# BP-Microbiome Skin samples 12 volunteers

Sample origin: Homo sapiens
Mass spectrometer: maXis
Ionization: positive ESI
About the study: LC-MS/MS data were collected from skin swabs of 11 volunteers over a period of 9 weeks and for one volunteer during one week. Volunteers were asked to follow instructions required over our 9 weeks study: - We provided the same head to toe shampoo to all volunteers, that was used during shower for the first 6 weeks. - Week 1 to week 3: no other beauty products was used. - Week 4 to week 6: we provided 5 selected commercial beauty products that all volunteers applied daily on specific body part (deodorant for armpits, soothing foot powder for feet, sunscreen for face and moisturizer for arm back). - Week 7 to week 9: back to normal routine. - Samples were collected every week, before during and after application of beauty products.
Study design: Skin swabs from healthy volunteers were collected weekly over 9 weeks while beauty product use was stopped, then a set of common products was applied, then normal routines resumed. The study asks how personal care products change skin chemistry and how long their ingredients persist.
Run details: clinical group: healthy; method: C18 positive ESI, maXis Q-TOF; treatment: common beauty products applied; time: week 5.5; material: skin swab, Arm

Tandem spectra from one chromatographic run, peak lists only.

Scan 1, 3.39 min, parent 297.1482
# Product m/z | Rel. Int.
132.0599 | 310
148.1166 | 367
149.1005 | 424
179.1169 | 456
194.9415 | 329
210.0564 | 418
211.0949 | 323
213.0925 | 443
218.0749 | 392
219.0830 | 361
220.0875 | 607
223.0792 | 335
228.9066 | 392
236.8056 | 329
237.0951 | 557
245.1497 | 304
255.2365 | 367
267.0805 | 386
278.1644 | 348
279.1389 | 1000
279.1670 | 411
295.1563 | 361

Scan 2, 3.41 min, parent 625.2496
# Product m/z | Rel. Int.
149.0592 | 447
164.0969 | 411
181.0472 | 1000
183.0519 | 397
184.0712 | 305
191.0557 | 340
199.0608 | 383
221.1031 | 319
223.1118 | 404
245.0469 | 383
273.0719 | 340
274.1570 | 482
290.9398 | 433
313.0855 | 440
347.1475 | 390
365.1006 | 369
394.9779 | 354
399.1372 | 326
510.2973 | 326
577.1933 | 347
587.3242 | 319
609.3217 | 376

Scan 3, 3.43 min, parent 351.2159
# Product m/z | Rel. Int.
101.0558 | 183
104.0696 | 247
112.0870 | 150
153.1227 | 236
159.0785 | 214
183.0680 | 195
192.0876 | 161
207.0906 | 183
237.1176 | 210
256.1391 | 206
257.1136 | 292
297.0753 | 236
333.1973 | 187
333.3025 | 206
334.3086 | 165
335.1633 | 240
335.1924 | 154
335.2179 | 180
338.2018 | 195
348.2188 | 191
349.1988 | 169
351.2115 | 1000

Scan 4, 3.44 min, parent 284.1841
# Product m/z | Rel. Int.
95.0506 | 740
110.0672 | 1000
143.1055 | 740
145.0958 | 548
164.1122 | 794
173.1022 | 630
173.1205 | 630
188.9868 | 644
193.2244 | 479
201.1745 | 658
205.1299 | 329
207.0992 | 411
213.0924 | 438
223.1385 | 877
239.1484 | 671
249.1511 | 836
249.9255 | 288
250.0607 | 164
250.0984 | 794
251.1149 | 274
265.1379 | 521

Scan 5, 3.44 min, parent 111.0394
# Product m/z | Rel. Int.
87.0031 | 516
88.0288 | 548
97.0338 | 371
99.0158 | 1000
105.0188 | 516

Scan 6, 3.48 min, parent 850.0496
# Product m/z | Rel. Int.
163.0470 | 371
177.0503 | 517
231.0772 | 422
299.9295 | 586
383.0472 | 595
397.2531 | 466
406.7310 | 405
425.1404 | 431
435.2379 | 405
523.9313 | 422
563.9832 | 431
573.1221 | 561
583.9761 | 405
604.1657 | 509
617.0751 | 457
680.3517 | 440
726.1307 | 448
767.4904 | 422
808.0059 | 1000
810.0070 | 569
839.7925 | 509
850.0565 | 715

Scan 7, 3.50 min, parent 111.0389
# Product m/z | Rel. Int.
74.9712 | 354
86.9326 | 285
87.0031 | 323
88.0240 | 1000
96.0092 | 608
99.0174 | 508
108.0204 | 516

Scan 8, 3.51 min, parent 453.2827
# Product m/z | Rel. Int.
181.0483 | 419
192.1041 | 309
197.0762 | 316
200.1945 | 522
207.0963 | 368
219.1035 | 463
239.0870 | 419
274.8982 | 338
287.1242 | 419
336.6535 | 427
391.8709 | 250
392.0717 | 265
393.3008 | 250
406.2340 | 235
411.1087 | 368
416.1098 | 390
436.8900 | 323
437.1601 | 302
451.2415 | 676
451.2758 | 287
451.2932 | 522
453.2829 | 1000

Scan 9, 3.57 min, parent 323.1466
# Product m/z | Rel. Int.
82.0253 | 148
113.0615 | 96
123.0469 | 124
130.1638 | 96
142.0943 | 83
166.0919 | 91
173.1284 | 87
173.1624 | 98
175.0957 | 89
181.0457 | 94
185.1153 | 102
199.1720 | 98
211.1527 | 94
243.0006 | 68
249.1374 | 94
259.1610 | 74
263.1671 | 87
287.1647 | 76
289.1794 | 89
301.1150 | 118
304.9215 | 87
323.1487 | 1000

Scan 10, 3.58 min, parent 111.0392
# Product m/z | Rel. Int.
88.0232 | 972
96.0124 | 819
99.0119 | 1000
108.0205 | 833

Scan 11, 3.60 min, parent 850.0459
# Product m/z | Rel. Int.
175.0404 | 283
178.0515 | 307
223.0999 | 316
229.1532 | 278
316.1131 | 212
328.1256 | 217
348.0258 | 236
359.6551 | 264
366.2258 | 241
408.2437 | 302
483.2455 | 297
497.6589 | 250
553.2004 | 241
595.0385 | 260
669.0740 | 316
675.9718 | 250
713.2247 | 212
723.2673 | 250
750.3273 | 241
751.1825 | 231
776.3880 | 292
808.0071 | 1000

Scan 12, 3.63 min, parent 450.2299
# Product m/z | Rel. Int.
107.0823 | 543
109.0704 | 437
125.1039 | 631
136.0833 | 534
151.0364 | 437
173.1283 | 650
202.1088 | 1000
227.1324 | 563
229.1080 | 602
247.1144 | 602
276.8958 | 524
277.0711 | 534
312.2336 | 466
323.2250 | 495
332.1275 | 631
395.2860 | 602
398.2162 | 612
410.9029 | 485
415.2017 | 612
417.2173 | 495
434.2552 | 505
448.2884 | 874
